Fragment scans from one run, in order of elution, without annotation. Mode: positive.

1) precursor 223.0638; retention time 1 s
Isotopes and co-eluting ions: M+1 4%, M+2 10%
<moz>223.0638 128.2576 202.5557 177.0622 92.1549 209.3399 187.4387 132.5389 55.4081 102.9126</moz>
<abundance>100 20 20 20 20 19 19 18 17 17</abundance>

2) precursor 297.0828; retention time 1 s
<moz>283.0305 91.0583 225.0439 281.0521 267.0013 84.8657 63.9189</moz>
<abundance>100 29 28 26 23 14 14</abundance>

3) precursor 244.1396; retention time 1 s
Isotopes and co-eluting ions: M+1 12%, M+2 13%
<moz>119.0192 161.0659 137.0296 179.0765 142.0351 160.0454 101.0089 161.0429 124.0240 114.0911</moz>
<abundance>100 79 72 70 61 30 9 5 3 3</abundance>

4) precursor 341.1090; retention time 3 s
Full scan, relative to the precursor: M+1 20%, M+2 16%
<moz>299.0618 282.2485 137.0443 67.9273 109.9043 52.0027</moz>
<abundance>100 27 24 21 21 17</abundance>

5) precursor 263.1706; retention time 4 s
<moz>161.0660 119.0191 179.0764 137.0299 104.9926 143.0553 65.0531 63.9929</moz>
<abundance>100 75 57 48 25 16 12 12</abundance>

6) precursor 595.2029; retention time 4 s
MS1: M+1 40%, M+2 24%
<moz>59.0613 353.4742 394.0787 207.3824 317.0905 61.8279 54.3852 54.3027</moz>
<abundance>100 46 45 45 44 34 30 26</abundance>

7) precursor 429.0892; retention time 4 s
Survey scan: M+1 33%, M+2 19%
<moz>359.0280 260.9962 364.8198 100.0107 86.0543 83.9371</moz>
<abundance>100 92 81 79 72 69</abundance>

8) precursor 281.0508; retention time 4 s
<moz>166.7671 54.3495 71.1909 76.5229 63.5290 80.0211 57.2165</moz>
<abundance>100 88 85 79 74 74 72</abundance>

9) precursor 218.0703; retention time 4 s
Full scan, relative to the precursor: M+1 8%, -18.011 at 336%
<moz>134.9967 90.9384 148.6683 80.4454 170.4480 94.5990 55.6207 79.7942 54.2403 75.6075</moz>
<abundance>100 59 55 54 52 51 50 49 48 47</abundance>

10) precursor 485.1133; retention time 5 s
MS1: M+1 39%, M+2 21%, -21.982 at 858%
<moz>131.5220 152.4152 216.4383 152.5172 149.5426 80.4209 87.3953 58.7635 67.6148</moz>
<abundance>100 98 97 96 93 88 85 84 83</abundance>

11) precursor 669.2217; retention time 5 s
<moz>470.9384 481.7551 52.0668 71.9026</moz>
<abundance>100 96 76 71</abundance>

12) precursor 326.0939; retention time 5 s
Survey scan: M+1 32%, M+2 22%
<moz>261.0302 313.9789 122.3057 116.1455</moz>
<abundance>100 21 20 18</abundance>

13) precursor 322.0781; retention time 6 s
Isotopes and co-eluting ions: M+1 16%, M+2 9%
<moz>299.0612 53.3450 294.4410 174.2551 202.7169 79.1412 100.5327 75.3559 75.2987 79.2869</moz>
<abundance>100 43 41 39 38 36 36 34 33 33</abundance>

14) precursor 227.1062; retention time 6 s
<moz>144.0323 121.0167 139.0270 162.0428 163.0632 181.0739 167.0555 118.9498 85.0176 58.0829</moz>
<abundance>100 45 34 34 33 32 14 12 10 9</abundance>

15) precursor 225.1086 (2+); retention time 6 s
<moz>142.0350 119.0192 160.0455 137.0294 161.0659 179.0764 227.0396 101.0088 124.0244 85.6902</moz>
<abundance>100 78 47 39 36 29 10 8 3 2</abundance>

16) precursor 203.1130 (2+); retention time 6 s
<moz>119.0192 137.0295 161.0663 179.0766 101.0086 161.0414 179.0524 137.9028 92.8134 118.9814</moz>
<abundance>100 82 25 21 9 7 6 4 4 4</abundance>

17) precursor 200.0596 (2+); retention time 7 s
<moz>116.9862 134.9965 98.9758 176.9830 153.0068 135.0500 132.9934 114.9829 153.9677 158.0121</moz>
<abundance>100 97 81 39 33 9 9 8 8 7</abundance>

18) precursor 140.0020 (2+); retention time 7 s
<moz>116.9862 134.9966 98.9759 153.0068 56.9657 153.6676 88.8156 152.3959 76.7533 113.3567</moz>
<abundance>100 96 69 26 13 5 5 4 4 4</abundance>

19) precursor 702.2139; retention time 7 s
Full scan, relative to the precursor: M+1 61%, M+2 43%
<moz>355.0691 286.8773 359.0296 91.0578 626.1095 439.9956 64.9523 74.0949</moz>
<abundance>100 100 89 88 88 88 75 64</abundance>

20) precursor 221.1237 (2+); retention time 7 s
<moz>119.0191 123.1417 144.7020 109.7889 115.5071 131.4116 126.3255 71.5436 83.0167 55.9901</moz>
<abundance>100 50 50 47 46 45 45 44 43 39</abundance>

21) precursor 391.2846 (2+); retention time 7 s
<moz>149.0233 403.1706 212.8800 211.3188 376.3072 51.7942 99.3925 54.1164</moz>
<abundance>100 23 23 23 23 22 21 20</abundance>

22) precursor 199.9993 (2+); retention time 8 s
<moz>134.9966 116.9863 98.9759 176.9833 153.0072 153.9669 132.9933 114.9834 176.0230 158.0124</moz>
<abundance>100 76 62 39 33 17 11 10 8 8</abundance>

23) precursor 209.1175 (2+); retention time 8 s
<moz>167.0555 135.0804 149.0456 149.0243 203.3072 219.5293 89.4500 167.6916 56.2805 68.6894</moz>
<abundance>100 42 10 8 7 7 6 6 5 5</abundance>

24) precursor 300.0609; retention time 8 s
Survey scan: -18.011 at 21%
<moz>300.0624 92.2193 84.9290 52.5416 60.3446</moz>
<abundance>100 55 48 45 44</abundance>

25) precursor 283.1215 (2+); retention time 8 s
<moz>225.0430 223.0634 284.9354 53.0187 122.7165 52.7108 56.6418</moz>
<abundance>100 76 18 16 15 13 12</abundance>

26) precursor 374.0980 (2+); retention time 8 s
<moz>91.0578 292.5801 288.0077 61.0222 56.9788 71.8587 144.1662 52.0178</moz>
<abundance>100 56 52 46 42 40 39 37</abundance>

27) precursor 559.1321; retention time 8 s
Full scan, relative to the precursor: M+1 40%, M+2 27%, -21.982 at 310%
<moz>502.1518 107.9978 173.0773 89.0218 268.8571 110.9211</moz>
<abundance>100 96 86 85 83 81</abundance>

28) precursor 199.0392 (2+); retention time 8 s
<moz>175.9853 98.9758 116.9863 116.9723 134.9966 170.0436 55.7771 75.1895 62.3273 72.0339</moz>
<abundance>100 50 42 37 21 20 18 17 17 17</abundance>

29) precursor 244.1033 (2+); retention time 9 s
<moz>119.0192 161.0660 137.0295 179.0765 142.0350 160.0457 101.0091 184.0813 179.0532 161.0440</moz>
<abundance>100 84 74 70 59 33 9 7 4 4</abundance>

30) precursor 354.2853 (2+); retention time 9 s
<moz>103.0756 129.5566 211.0109 82.9511 171.9729 81.0248 87.6437 117.0226 126.5124 72.5044</moz>
<abundance>100 36 33 31 31 30 30 29 29 28</abundance>

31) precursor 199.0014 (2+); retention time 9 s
<moz>175.9856 116.9723 98.9759 131.9961 116.9859 101.7250 134.9964 128.3641 155.0566 120.8542</moz>
<abundance>100 50 34 32 31 24 23 22 21 20</abundance>

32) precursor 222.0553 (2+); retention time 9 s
<moz>116.9862 134.9966 158.0121 98.9760 153.0070 176.0232 140.0021 147.0800 73.6960 85.5228</moz>
<abundance>100 99 73 71 33 26 18 13 12 11</abundance>

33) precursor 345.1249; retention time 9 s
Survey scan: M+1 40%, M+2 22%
<moz>261.0302 341.4894 209.4995 323.5053 173.7749 83.4786 96.8351 105.7667 65.7473 66.0955</moz>
<abundance>100 41 36 32 27 27 24 24 23 22</abundance>

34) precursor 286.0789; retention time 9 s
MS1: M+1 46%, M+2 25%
<moz>221.0165 94.3427 60.1168 174.7065 66.5760 119.7992 86.1658 96.4873</moz>
<abundance>100 61 54 53 52 51 48 46</abundance>

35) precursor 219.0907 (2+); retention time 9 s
<moz>134.9964 98.9758 116.9863 176.9831 153.0071 136.2411 153.9672 62.6590 146.7498 66.4456</moz>
<abundance>100 100 93 45 45 28 28 27 23 21</abundance>

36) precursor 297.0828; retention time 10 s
<moz>283.0309 80.9485 181.0082 91.0578 281.0490 162.9982 266.9996 62.9826 82.9458 204.2480</moz>
<abundance>100 60 58 40 35 32 28 24 21 21</abundance>

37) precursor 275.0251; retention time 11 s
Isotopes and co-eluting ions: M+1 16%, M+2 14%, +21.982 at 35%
<moz>135.0030 98.9195 96.9222 80.9485 82.9456 52.9475 142.1633</moz>
<abundance>100 12 12 8 6 3 3</abundance>

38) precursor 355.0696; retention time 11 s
<moz>191.0402 91.0580 181.0088 80.9485 285.0098 96.9225 62.9827 162.9974 73.0478 82.9456</moz>
<abundance>100 96 55 47 47 30 30 21 21 19</abundance>

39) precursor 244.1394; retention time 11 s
<moz>203.0526 119.0192 80.9484 179.0763 161.0660 137.0297 142.0346 161.0409 82.9456</moz>
<abundance>100 3 3 2 2 2 1 1 1</abundance>

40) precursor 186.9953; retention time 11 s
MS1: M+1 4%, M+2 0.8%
<moz>104.9927</moz>
<abundance>100</abundance>

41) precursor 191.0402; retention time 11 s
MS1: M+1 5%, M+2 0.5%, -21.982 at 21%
<moz>191.0402 173.0297 62.9825 167.0553</moz>
<abundance>100 15 2 1</abundance>

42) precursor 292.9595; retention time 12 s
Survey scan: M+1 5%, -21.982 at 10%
<moz>128.9537 62.9827 160.1335 156.9846 75.1000</moz>
<abundance>100 2 2 2 1</abundance>

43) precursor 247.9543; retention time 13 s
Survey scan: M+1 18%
<moz>82.9456 104.9928 105.9963 153.0517 207.1098 117.0754 69.9522</moz>
<abundance>100 36 31 4 4 4 3</abundance>

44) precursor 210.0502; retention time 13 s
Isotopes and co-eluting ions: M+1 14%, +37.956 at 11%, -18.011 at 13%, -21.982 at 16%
<moz>210.0503 68.0078 168.0562 106.0135 129.1290 125.0001 59.8942</moz>
<abundance>100 14 13 12 12 11 10</abundance>

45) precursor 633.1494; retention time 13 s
<moz>104.9928 128.9536 244.9543 246.9507 186.9952 80.9484 268.9993 82.9457 633.1489 222.9064</moz>
<abundance>100 89 80 80 79 76 57 38 37 21</abundance>

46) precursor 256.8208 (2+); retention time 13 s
<moz>80.9485 82.9456 138.9065 140.9035 198.8619 174.9958</moz>
<abundance>100 33 6 5 2 1</abundance>

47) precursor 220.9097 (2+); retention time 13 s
<moz>80.9485 104.9927 138.9066</moz>
<abundance>100 8 2</abundance>

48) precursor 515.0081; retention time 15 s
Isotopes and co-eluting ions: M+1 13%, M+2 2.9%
<moz>186.9954 104.9927 268.9984 128.9536 80.9486 292.9599 82.9458</moz>
<abundance>100 86 41 19 3 2 1</abundance>

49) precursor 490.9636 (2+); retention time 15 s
<moz>104.9928 186.9954 80.9485 244.9540 128.9537 268.9985 162.9506 82.9457 138.9067 196.8652</moz>
<abundance>100 72 67 41 32 24 9 6 5 5</abundance>

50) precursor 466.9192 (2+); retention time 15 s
<moz>104.9927 80.9486 244.9539 186.9955 128.9535 162.9509 220.9093 268.9980 244.9285 268.9169</moz>
<abundance>100 96 59 38 29 11 9 6 3 2</abundance>

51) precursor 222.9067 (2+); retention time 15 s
<moz>80.9485 82.9456 104.9927 225.0428 164.9208 140.9036 227.0221</moz>
<abundance>100 96 20 16 5 4 2</abundance>

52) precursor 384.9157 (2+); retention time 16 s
<moz>80.9485 104.9927 186.9953 128.9536 244.9539 162.9511 62.9824 235.9491 267.9241 192.1453</moz>
<abundance>100 94 25 16 13 9 2 2 2 2</abundance>

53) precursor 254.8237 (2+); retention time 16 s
<moz>80.9485 138.9064 196.8649 104.9926</moz>
<abundance>100 8 1 1</abundance>

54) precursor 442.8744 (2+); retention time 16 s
<moz>80.9485 104.9927 244.9536 186.9954 220.9094 128.9535 162.9512 196.8657 266.7411 214.8240</moz>
<abundance>100 63 33 20 20 11 10 2 2 2</abundance>

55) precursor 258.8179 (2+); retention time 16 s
<moz>82.9456 80.9485 140.9035 154.9691 138.9066 142.9006 200.8593 62.9826 198.8625</moz>
<abundance>100 99 11 11 3 2 2 2 1</abundance>

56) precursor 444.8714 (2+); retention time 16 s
<moz>80.9485 104.9927 82.9456 244.9539 186.9955 128.9536 222.9067 246.9509 96.9224 220.9097</moz>
<abundance>100 85 46 33 27 21 20 16 14 11</abundance>

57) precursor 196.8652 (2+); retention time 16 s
<moz>80.9485</moz>
<abundance>100</abundance>

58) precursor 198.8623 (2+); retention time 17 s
<moz>80.9485 82.9456 140.9036</moz>
<abundance>100 50 1</abundance>

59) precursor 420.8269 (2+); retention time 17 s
<moz>80.9485 104.9927 82.9455 222.9064 220.9098 128.9540 198.8622 186.9958 162.9511 244.9536</moz>
<abundance>100 39 38 16 15 9 9 7 7 6</abundance>

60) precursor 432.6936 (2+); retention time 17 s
<moz>104.9927 80.9486 186.9954 82.9456 198.8622 138.9066 140.9037 128.9535 196.8650 256.8210</moz>
<abundance>100 67 58 27 12 8 7 6 6 6</abundance>

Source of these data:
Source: Homo sapiens
Acquired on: Thermo Scientific Q Exactive Orbitrap
Run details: clinical group: secondary progressive multiple sclerosis; treatment: intracerebroventricular transplantation of allogeneic neural stem cells; material: cerebrospinal fluid; method: lipidomics positive mode; time: run-in start (before transplantation); time group: START
Dataset: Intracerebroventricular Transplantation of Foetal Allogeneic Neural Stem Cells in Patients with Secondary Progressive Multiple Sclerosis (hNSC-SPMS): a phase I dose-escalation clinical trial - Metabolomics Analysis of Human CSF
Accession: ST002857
